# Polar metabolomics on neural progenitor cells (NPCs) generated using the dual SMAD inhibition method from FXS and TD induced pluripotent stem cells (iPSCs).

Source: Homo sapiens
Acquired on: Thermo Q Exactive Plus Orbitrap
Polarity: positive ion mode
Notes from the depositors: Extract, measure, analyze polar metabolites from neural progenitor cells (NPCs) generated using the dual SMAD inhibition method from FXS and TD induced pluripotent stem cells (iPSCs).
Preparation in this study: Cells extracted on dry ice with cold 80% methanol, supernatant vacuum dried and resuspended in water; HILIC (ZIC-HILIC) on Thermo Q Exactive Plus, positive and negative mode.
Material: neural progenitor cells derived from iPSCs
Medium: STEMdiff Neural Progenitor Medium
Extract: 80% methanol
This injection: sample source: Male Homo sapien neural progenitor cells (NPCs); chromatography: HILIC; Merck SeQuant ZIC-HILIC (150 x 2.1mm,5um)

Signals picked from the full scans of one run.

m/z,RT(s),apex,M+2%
206.154,91,5.4e4,-
145.985,91,4.2e4,-
93.041,91,4.1e4,-
235.080,91,3.2e4,-
171.143,91,3.2e4,-
83.050,91,3.1e4,-
424.363,92,4.7e4,-
186.008,92,4.6e4,-
189.113,94,5.9e4,-
206.103,94,3.3e4,-
135.044,94,2.9e4,-
238.199,95,1.3e5,-
205.108,95,6.4e4,-
111.067,95,6.0e4,-
112.112,95,5.0e4,-
119.061,95,4.9e4,-
171.157,95,4.9e4,-
160.901,95,4.3e4,-
82.066,95,4.1e4,-
79.042,95,3.8e4,-
197.153,95,3.6e4,-
214.216,95,3.4e4,-
176.082,95,3.3e4,-
392.287,97,5.9e4,-
96.081,97,3.7e4,-
185.154,97,3.6e4,-
199.217,98,4.5e4,-
322.910,98,3.9e4,-
149.082,99,2.2e5,-
190.126,99,4.5e4,-
236.164,99,4.2e4,-
161.107,99,4.0e4,-
141.139,99,3.9e4,-
182.190,101,3.2e5,-
129.139,101,1.4e5,-
183.113,101,4.7e4,-
105.034,101,4.6e4,-
193.142,101,4.3e4,-
137.096,101,4.1e4,-
126.128,101,3.8e4,-
252.159,101,3.4e4,-
177.106,101,3.4e4,-
148.090,101,3.3e4,-
189.138,101,3.1e4,-
145.097,102,1.5e5,-
204.138,102,5.3e4,-
173.078,102,5.1e4,-
278.202,102,4.6e4,-
188.129,102,4.2e4,-
84.064,102,3.8e4,-
213.123,102,3.8e4,-
203.107,102,3.5e4,-
329.159,105,3.7e4,-
797.529,108,5.5e5,-
820.605,108,2.7e5,-
211.180,108,1.9e5,-
251.089,108,6.2e4,-
308.091,108,4.6e4,-
311.258,109,6.7e5,-
222.116,109,5.5e5,-
337.273,109,4.9e5,-
313.273,109,4.4e5,-
766.561,109,3.7e5,-
757.536,109,2.7e5,-
365.304,109,2.7e5,-
764.542,109,2.3e5,-
749.531,109,1.8e5,-
818.587,109,1.5e5,-
367.320,109,1.5e5,-
341.305,109,1.4e5,-
747.516,109,1.1e5,-
769.505,109,9.1e4,-
363.289,109,8.8e4,-
784.518,109,8.4e4,-
214.099,109,6.7e4,-
904.589,111,5.4e5,-
906.604,111,5.1e5,25
762.528,111,5.1e5,-
814.558,111,4.0e5,-
601.518,111,3.4e5,-
575.503,111,3.3e5,-
816.574,111,3.2e5,-
786.524,111,3.0e5,-
605.549,111,2.6e5,-
812.542,111,2.4e5,-
625.518,111,2.2e5,-
887.562,111,1.9e5,-
889.578,111,1.9e5,-
902.574,111,1.8e5,-
504.323,111,1.4e5,-
878.573,111,1.3e5,-
208.100,111,7.9e4,-
880.590,112,4.7e5,-
431.388,112,3.8e5,-
680.480,112,3.7e5,-
538.519,112,2.8e5,-
430.379,112,2.1e5,-
863.563,112,1.8e5,-
748.520,112,1.7e5,-
631.565,112,1.7e5,-
